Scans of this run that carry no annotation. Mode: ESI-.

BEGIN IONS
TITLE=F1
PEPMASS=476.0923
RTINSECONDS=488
78.960 100
96.968 70
128.033 33
176.933 33
185.055 22
194.948 55
274.901 22
280.048 22
389.063 71
476.086 44
END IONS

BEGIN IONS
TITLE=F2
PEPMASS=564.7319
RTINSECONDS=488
78.958 4
96.973 2
241.011 4
320.981 7
323.028 100
384.981 6
402.994 5
END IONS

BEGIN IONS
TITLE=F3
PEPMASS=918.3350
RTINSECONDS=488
74.023 1
196.076 1
254.981 1
402.986 3
407.997 3
408.014 3
620.014 6
620.060 3
621.026 3
918.326 100
END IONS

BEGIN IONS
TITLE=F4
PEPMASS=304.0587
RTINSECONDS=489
78.955 100
128.041 100
END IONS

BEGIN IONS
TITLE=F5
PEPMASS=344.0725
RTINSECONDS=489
78.957 100
78.965 67
96.011 33
96.968 67
111.011 33
113.032 67
113.041 33
115.003 33
131.048 33
158.927 67
END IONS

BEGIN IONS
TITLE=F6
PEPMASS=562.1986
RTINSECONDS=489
96.968 50
128.036 100
158.932 50
257.050 100
304.076 50
323.023 75
338.987 50
402.994 50
447.162 75
463.995 75
END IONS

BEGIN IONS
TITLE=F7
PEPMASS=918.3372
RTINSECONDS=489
176.936 4
271.110 4
361.996 4
384.978 6
402.997 21
482.960 6
620.028 4
686.023 10
686.074 6
918.334 100
END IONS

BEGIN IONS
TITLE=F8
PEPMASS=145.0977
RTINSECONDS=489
78.963 100
END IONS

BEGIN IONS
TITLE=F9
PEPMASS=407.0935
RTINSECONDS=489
74.005 16
78.959 55
96.969 100
111.011 16
151.983 32
158.925 24
166.973 24
179.044 24
232.975 24
232.984 24
END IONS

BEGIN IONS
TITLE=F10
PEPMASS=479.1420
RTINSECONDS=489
128.035 100
143.046 49
158.923 22
175.020 19
179.045 21
197.059 15
221.059 21
254.078 23
304.061 81
306.078 22
END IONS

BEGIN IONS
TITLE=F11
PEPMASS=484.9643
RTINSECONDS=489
78.964 19
96.969 19
128.036 13
158.925 86
160.928 56
176.938 19
274.966 39
384.978 26
386.993 100
404.991 44
END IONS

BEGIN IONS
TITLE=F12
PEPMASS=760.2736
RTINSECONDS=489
158.927 2
272.089 2
402.988 15
482.957 3
540.045 4
645.244 4
686.038 8
742.270 3
743.250 5
760.263 100
END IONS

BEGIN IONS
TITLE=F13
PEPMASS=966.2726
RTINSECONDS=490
403.011 2
665.224 1
743.239 1
749.211 1
760.267 4
760.325 1
767.245 3
948.253 1
948.301 1
966.264 100
END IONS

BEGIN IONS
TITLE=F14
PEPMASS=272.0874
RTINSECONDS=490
78.960 100
96.971 69
171.000 6
END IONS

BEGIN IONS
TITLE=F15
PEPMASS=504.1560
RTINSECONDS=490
78.958 50
96.971 50
128.031 50
145.056 50
259.106 50
370.137 50
406.967 100
467.972 50
486.140 50
486.171 50
END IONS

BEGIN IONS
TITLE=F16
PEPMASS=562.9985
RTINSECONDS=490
111.022 14
158.931 23
194.967 9
241.009 14
290.967 14
305.015 18
323.025 23
384.972 29
402.994 100
519.006 18
END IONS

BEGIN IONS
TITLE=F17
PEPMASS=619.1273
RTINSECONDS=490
128.036 3
254.078 8
272.089 26
288.062 6
304.061 13
306.078 100
338.053 14
408.008 6
611.145 31
619.136 4
END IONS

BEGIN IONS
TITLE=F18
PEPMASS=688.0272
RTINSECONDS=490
323.036 20
328.050 20
364.012 20
402.994 50
403.996 30
404.991 77
406.961 20
482.960 20
484.963 30
504.947 100
END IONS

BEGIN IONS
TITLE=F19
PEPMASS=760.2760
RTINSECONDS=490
111.021 3
194.940 3
403.993 3
427.159 3
540.048 26
645.247 9
742.270 6
743.239 6
743.269 9
760.271 100
END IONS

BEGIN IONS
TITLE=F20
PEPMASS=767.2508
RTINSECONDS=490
89.025 25
179.055 50
179.072 25
305.098 25
323.099 50
605.203 37
665.195 37
707.221 100
749.234 62
760.236 37
END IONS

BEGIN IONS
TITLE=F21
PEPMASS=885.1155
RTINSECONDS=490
408.002 3
408.019 1
426.007 1
538.035 4
556.041 1
618.022 1
702.189 1
760.251 3
767.257 3
885.112 100
END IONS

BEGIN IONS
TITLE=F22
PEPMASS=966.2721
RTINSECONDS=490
96.969 1
323.104 1
665.202 1
707.225 1
749.246 1
767.198 1
767.257 2
885.062 2
885.133 10
966.277 100
END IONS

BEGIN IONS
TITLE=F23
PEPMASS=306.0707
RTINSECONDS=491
40.024 25
58.031 25
74.023 25
78.953 25
78.960 25
86.023 25
99.060 50
100.003 25
128.035 50
143.045 100
END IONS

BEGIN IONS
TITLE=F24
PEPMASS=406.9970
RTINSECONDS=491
74.011 30
78.963 100
96.970 97
112.039 20
151.988 30
156.028 20
166.973 30
190.022 20
210.015 30
232.971 30
END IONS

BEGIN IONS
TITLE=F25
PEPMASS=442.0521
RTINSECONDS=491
78.958 100
128.036 49
143.050 33
150.040 24
158.923 81
175.015 19
179.043 29
272.094 33
304.056 64
344.035 23
END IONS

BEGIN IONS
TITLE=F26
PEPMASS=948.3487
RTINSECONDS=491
128.033 2
143.046 3
254.071 2
272.092 18
288.059 4
304.066 11
306.071 100
338.046 8
611.135 22
948.339 49
END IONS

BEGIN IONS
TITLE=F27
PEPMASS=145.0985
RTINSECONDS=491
56.990 100
78.952 100
END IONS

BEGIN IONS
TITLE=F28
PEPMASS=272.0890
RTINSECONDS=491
59.014 16
78.959 100
96.970 42
122.983 4
168.046 10
171.000 2
END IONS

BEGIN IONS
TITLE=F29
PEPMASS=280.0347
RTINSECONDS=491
78.958 49
96.969 100
END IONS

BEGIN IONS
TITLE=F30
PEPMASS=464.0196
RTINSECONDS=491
62.963 11
78.958 42
96.966 100
128.031 11
143.041 11
213.046 21
311.022 21
342.995 32
345.023 21
376.983 32
END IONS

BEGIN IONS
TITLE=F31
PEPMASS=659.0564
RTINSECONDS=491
96.968 8
176.935 14
194.946 100
280.034 4
292.914 2
345.018 2
376.048 2
378.015 8
378.023 2
464.019 4
END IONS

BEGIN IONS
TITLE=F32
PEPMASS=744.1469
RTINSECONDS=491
96.968 13
176.935 16
194.948 100
280.038 31
359.991 5
378.004 11
463.088 5
622.028 5
646.154 5
646.169 5
END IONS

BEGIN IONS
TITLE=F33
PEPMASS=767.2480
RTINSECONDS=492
179.057 30
194.942 23
263.082 15
280.034 15
323.091 15
400.004 15
707.213 100
749.230 30
749.261 15
767.237 30
END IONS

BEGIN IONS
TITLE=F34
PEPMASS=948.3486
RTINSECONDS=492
191.020 1
300.051 1
305.091 1
565.033 1
583.054 1
665.205 1
707.221 2
766.159 3
826.285 2
948.348 100
END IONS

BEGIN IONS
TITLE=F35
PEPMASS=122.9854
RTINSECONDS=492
62.960 12
78.962 100
END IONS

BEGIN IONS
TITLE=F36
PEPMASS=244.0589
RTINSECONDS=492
59.014 8
60.993 54
78.960 100
80.963 4
95.963 57
96.969 45
122.989 4
123.992 7
152.014 7
167.031 4
END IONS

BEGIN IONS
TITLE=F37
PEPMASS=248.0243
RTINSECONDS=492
56.049 17
60.994 50
75.024 17
78.959 83
82.064 100
95.960 66
96.969 33
100.034 17
122.985 33
123.990 50
END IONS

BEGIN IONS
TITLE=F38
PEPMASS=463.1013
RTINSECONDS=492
74.007 6
78.959 9
96.968 100
128.035 27
151.981 4
169.058 4
171.076 9
280.038 7
342.995 6
376.988 4
END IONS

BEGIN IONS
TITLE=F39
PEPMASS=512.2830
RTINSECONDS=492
96.969 32
128.038 8
166.061 8
171.035 8
172.141 8
184.068 32
191.020 8
280.031 8
344.235 8
512.283 100
END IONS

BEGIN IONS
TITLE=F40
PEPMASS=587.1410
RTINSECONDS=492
272.075 19
304.066 78
306.063 19
338.177 39
425.082 100
425.093 39
512.277 58
512.315 39
569.202 58
569.226 58
END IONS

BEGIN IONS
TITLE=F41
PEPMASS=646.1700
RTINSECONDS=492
78.955 11
96.968 100
202.952 7
280.041 69
304.046 4
323.030 11
422.117 4
445.105 4
463.078 4
646.175 7
END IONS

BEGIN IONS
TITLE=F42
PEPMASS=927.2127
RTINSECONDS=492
96.973 30
194.946 38
280.031 40
378.015 23
543.060 23
561.059 23
646.183 100
726.164 23
744.139 46
829.224 82
END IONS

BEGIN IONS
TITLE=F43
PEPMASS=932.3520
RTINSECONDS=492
194.954 1
280.038 1
377.996 1
510.599 1
826.232 1
826.264 3
826.293 2
914.331 4
915.351 1
932.345 100
END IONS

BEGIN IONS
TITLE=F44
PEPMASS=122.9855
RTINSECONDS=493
78.959 100
122.985 14
END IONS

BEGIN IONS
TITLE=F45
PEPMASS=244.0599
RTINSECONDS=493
59.012 4
60.994 36
78.959 100
80.964 4
95.960 62
96.972 40
122.986 8
123.995 9
152.010 4
167.042 5
END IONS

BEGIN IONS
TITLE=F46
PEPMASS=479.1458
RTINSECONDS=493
78.959 36
96.969 72
111.011 36
128.035 100
134.027 36
221.059 54
245.059 54
263.063 54
350.089 54
443.127 54
END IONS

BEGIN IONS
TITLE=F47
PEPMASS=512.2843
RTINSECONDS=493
88.039 8
128.031 17
128.038 8
179.042 8
184.068 42
184.078 8
272.098 8
332.084 17
350.102 17
512.289 100
END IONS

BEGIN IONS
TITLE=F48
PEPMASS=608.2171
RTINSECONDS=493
59.013 17
78.959 23
96.970 11
168.042 100
242.081 81
272.094 23
304.053 17
384.983 23
385.990 17
386.985 54
END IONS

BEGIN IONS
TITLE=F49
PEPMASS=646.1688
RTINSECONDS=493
78.957 3
96.970 100
122.989 3
168.042 13
176.938 3
242.072 3
242.083 3
280.038 93
403.976 6
608.078 13
END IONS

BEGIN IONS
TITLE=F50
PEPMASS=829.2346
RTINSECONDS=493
78.959 7
96.969 39
202.952 2
280.027 100
445.096 5
463.100 7
628.151 10
646.150 17
646.197 5
829.240 7
END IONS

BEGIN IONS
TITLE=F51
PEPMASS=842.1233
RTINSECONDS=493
96.970 12
176.931 18
194.948 100
280.029 86
378.015 84
561.049 12
561.082 30
646.147 18
646.172 30
744.139 30
END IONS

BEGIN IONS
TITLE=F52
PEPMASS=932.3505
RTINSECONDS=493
179.043 2
194.946 3
280.053 2
285.121 1
744.139 2
826.260 3
826.289 2
914.318 3
914.357 3
932.349 100
END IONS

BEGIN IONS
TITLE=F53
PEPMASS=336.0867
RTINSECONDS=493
67.022 20
78.960 60
86.020 20
96.964 20
110.031 20
111.005 40
120.014 60
145.104 100
151.981 40
171.074 40
END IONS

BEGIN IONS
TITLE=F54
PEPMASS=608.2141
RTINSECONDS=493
59.013 14
78.962 7
168.046 100
194.944 18
242.079 58
272.087 11
306.048 11
384.978 11
386.987 18
425.082 11
END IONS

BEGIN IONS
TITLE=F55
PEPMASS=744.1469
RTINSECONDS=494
78.958 4
96.972 9
168.044 16
176.933 24
194.944 100
242.081 13
280.034 43
359.996 4
378.012 24
646.164 7
END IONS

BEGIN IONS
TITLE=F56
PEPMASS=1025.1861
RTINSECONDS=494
96.969 13
194.946 67
280.027 26
378.007 19
744.135 32
744.169 26
829.227 19
842.108 26
927.195 100
928.209 19
END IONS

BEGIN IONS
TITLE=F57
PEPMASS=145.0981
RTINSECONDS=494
62.963 100
78.957 100
145.097 50
END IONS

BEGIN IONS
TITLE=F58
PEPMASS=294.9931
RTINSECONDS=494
43.001 3
59.014 20
67.022 6
78.959 78
85.031 3
111.008 100
154.994 6
155.019 5
168.042 6
199.006 23
END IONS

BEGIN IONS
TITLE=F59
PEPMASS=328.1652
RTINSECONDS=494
42.998 4
78.960 7
96.973 4
100.987 4
110.024 4
111.011 21
118.945 4
145.099 100
155.003 7
266.046 7
END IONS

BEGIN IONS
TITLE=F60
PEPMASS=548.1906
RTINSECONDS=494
78.957 40
96.972 60
122.985 60
158.923 20
168.042 20
221.055 20
262.023 20
280.036 100
282.031 40
282.045 60
END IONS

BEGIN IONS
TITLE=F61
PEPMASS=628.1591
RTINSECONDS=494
78.962 57
168.044 24
202.952 100
262.025 50
386.004 16
386.026 24
445.087 71
445.113 16
446.083 16
628.154 16
END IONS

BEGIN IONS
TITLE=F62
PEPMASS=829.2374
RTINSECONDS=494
78.963 3
96.969 23
168.042 3
202.944 3
280.029 100
463.096 7
628.133 5
628.147 9
646.157 20
829.247 7
END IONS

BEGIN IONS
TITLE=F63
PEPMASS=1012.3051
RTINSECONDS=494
280.034 41
463.093 10
628.154 10
646.168 77
767.229 7
811.227 17
829.231 100
830.219 7
830.247 7
1012.303 56
END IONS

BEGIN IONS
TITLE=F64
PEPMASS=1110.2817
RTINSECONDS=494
194.952 12
280.027 12
646.157 12
744.146 18
829.231 32
909.176 24
927.220 63
927.259 18
1012.317 57
1110.278 100
END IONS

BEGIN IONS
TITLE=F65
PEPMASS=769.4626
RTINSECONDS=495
202.944 4
221.054 4
402.990 8
709.220 4
725.376 12
725.429 91
726.428 12
769.452 100
END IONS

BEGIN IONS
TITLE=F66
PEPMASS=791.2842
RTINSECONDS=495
168.046 96
242.083 95
306.051 52
386.025 21
425.081 21
445.083 52
608.206 21
628.160 100
725.417 52
769.464 31
END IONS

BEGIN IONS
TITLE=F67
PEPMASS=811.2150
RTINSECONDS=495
168.035 11
168.047 22
202.958 22
242.074 22
306.041 11
445.083 45
628.157 100
629.165 11
725.421 22
725.440 22
END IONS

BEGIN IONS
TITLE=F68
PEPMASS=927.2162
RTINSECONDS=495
176.938 23
194.947 100
280.031 29
359.996 23
378.006 29
646.178 82
744.138 79
829.214 56
829.251 61
927.206 29
END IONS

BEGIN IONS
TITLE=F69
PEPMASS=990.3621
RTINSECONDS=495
194.955 8
280.029 8
280.040 8
463.084 4
646.175 12
744.130 8
829.222 8
829.239 4
927.202 4
990.360 100
END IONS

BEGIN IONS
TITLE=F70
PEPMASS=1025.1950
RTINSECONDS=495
194.942 17
378.009 11
561.075 11
744.118 28
744.145 100
829.218 23
829.234 17
842.115 23
842.127 23
927.202 99
END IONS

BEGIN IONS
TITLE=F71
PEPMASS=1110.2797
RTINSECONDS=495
194.938 8
726.144 8
744.134 15
829.210 15
829.239 19
909.192 11
927.206 92
927.258 11
1012.280 44
1110.287 100
END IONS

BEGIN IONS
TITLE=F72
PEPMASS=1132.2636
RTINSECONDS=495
194.951 29
280.029 29
744.134 29
748.102 29
766.111 29
766.135 29
927.224 29
931.164 59
949.182 73
1132.264 100
END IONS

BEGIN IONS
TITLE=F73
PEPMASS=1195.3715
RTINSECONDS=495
280.029 3
829.214 10
829.239 6
994.233 6
994.286 13
1012.320 52
1012.360 6
1013.268 6
1013.313 6
1195.371 100
END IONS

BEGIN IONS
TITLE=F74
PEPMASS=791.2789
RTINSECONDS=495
168.042 38
242.078 77
306.051 51
351.110 25
425.084 25
445.086 38
548.166 25
548.192 25
628.168 100
731.246 25
END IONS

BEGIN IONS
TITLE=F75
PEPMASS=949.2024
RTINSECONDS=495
216.933 18
565.056 71
583.060 71
748.095 53
748.122 53
766.115 100
766.154 70
766.170 35
918.324 88
918.358 53
END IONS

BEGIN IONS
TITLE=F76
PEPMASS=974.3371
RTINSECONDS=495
194.942 16
628.168 63
672.170 47
731.242 47
791.118 32
811.214 100
812.247 32
855.242 32
914.321 63
974.351 32
END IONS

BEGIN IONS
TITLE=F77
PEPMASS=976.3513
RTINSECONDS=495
78.953 3
176.934 3
194.940 3
280.031 6
611.130 3
628.153 3
861.310 6
958.312 6
958.347 6
976.343 100
END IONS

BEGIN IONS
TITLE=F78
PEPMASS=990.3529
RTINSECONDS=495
611.134 2
972.317 2
972.352 6
972.383 2
976.299 6
976.326 6
977.310 2
987.271 4
990.360 100
END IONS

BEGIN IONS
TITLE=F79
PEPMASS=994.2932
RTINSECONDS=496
543.635 8
628.139 16
811.098 8
811.218 100
811.250 48
812.227 16
976.335 16
976.361 8
990.333 41
994.290 55
END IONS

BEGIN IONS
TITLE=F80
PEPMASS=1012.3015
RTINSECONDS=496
96.969 6
280.043 31
628.129 9
628.139 12
646.171 41
811.194 12
811.242 18
829.239 100
830.242 6
990.351 6
END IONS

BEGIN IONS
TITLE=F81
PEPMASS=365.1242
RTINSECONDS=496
78.957 100
96.968 67
111.002 33
120.008 33
120.016 33
168.036 33
175.027 100
182.051 33
182.066 33
END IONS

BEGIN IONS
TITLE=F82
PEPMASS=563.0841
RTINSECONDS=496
78.958 8
96.968 16
180.991 8
194.946 16
260.952 8
282.033 31
282.057 8
323.020 8
378.840 8
380.003 100
END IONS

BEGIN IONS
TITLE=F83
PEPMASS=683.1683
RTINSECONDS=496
249.050 16
282.040 33
304.055 16
380.022 33
401.990 16
402.004 16
402.988 33
415.088 16
433.085 16
683.165 100
END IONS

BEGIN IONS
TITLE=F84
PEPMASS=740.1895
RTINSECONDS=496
401.120 7
433.091 7
433.112 13
435.117 10
467.078 7
611.141 10
611.165 7
612.145 10
683.176 7
740.187 100
END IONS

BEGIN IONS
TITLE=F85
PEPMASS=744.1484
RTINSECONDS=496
78.960 4
96.973 9
176.938 21
194.946 100
280.040 38
359.999 4
378.012 10
561.068 7
740.149 5
740.195 5
END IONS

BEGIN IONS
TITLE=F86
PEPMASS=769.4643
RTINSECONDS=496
96.970 6
176.932 3
194.944 19
280.038 10
402.991 6
404.012 3
423.070 3
725.437 100
726.425 10
769.464 57
END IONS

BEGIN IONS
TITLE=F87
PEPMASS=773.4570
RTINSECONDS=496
611.141 24
699.413 24
725.425 59
725.452 47
726.428 12
729.385 12
729.435 59
769.440 24
769.476 47
773.449 100
END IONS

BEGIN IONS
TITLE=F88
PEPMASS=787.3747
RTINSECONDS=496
238.888 8
323.025 8
421.970 8
725.440 15
726.436 8
729.439 15
757.343 8
769.394 8
773.453 15
787.364 100
END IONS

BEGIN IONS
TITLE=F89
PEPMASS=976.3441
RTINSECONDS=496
194.940 1
306.043 1
311.086 1
427.022 1
611.141 1
787.352 2
787.380 2
861.298 2
958.338 10
976.335 100
END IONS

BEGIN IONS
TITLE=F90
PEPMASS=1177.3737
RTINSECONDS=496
280.029 7
787.348 13
787.380 7
811.174 7
811.214 20
958.343 7
973.260 7
976.331 48
994.295 26
1177.362 100
END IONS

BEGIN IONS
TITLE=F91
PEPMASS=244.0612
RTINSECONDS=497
59.015 9
60.992 47
78.960 100
80.962 4
95.962 77
96.972 28
122.986 8
123.990 12
152.015 10
167.034 3
END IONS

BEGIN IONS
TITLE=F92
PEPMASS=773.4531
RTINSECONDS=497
78.959 14
96.963 7
158.918 3
158.923 7
158.930 3
264.016 3
282.040 14
729.423 10
729.465 7
773.445 100
END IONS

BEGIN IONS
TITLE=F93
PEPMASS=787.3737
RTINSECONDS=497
238.893 5
239.010 5
280.052 11
323.030 5
483.898 5
505.979 5
605.053 5
773.441 22
773.456 11
787.380 100
END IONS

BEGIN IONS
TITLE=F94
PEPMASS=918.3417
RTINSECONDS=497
271.098 2
463.099 2
513.110 2
646.175 2
787.364 4
826.259 4
826.288 4
900.291 6
900.321 6
918.337 100
END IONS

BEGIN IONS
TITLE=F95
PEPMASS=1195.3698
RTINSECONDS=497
280.038 3
628.154 4
829.227 11
829.251 4
918.337 4
994.286 12
1012.311 50
1013.282 4
1177.348 6
1195.366 100
END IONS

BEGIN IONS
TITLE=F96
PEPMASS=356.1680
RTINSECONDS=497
59.013 67
78.958 67
96.969 100
131.083 100
134.043 33
173.100 67
173.116 33
241.164 67
END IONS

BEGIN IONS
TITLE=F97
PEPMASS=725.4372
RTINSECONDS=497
131.080 20
143.049 20
173.107 40
176.934 20
360.007 40
633.805 20
725.433 100
END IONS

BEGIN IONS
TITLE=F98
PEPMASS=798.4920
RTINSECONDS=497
725.410 17
725.445 17
798.491 100
END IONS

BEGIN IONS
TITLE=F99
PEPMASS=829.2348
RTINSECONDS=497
78.958 2
96.968 14
280.031 100
445.090 3
463.099 11
628.147 14
646.172 24
829.235 5
END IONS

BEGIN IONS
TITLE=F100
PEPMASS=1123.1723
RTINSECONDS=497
96.970 11
194.950 11
280.034 100
628.154 17
646.157 17
744.138 17
842.124 17
927.211 28
927.241 17
1025.170 81
END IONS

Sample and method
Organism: Homo sapiens
MS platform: ABI Sciex 6600 TripleTOF
Study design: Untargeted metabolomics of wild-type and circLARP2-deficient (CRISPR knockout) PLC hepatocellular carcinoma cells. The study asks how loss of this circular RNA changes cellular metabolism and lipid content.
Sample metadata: genotype: wild type; strain: PLC/PRF/5 (PLC) hepatocellular carcinoma cell line; material: Cultured cells; chromatography: HILIC; ACQUITY UPLC BEH Amide (100 x 2.1mm,1.7um)
Title: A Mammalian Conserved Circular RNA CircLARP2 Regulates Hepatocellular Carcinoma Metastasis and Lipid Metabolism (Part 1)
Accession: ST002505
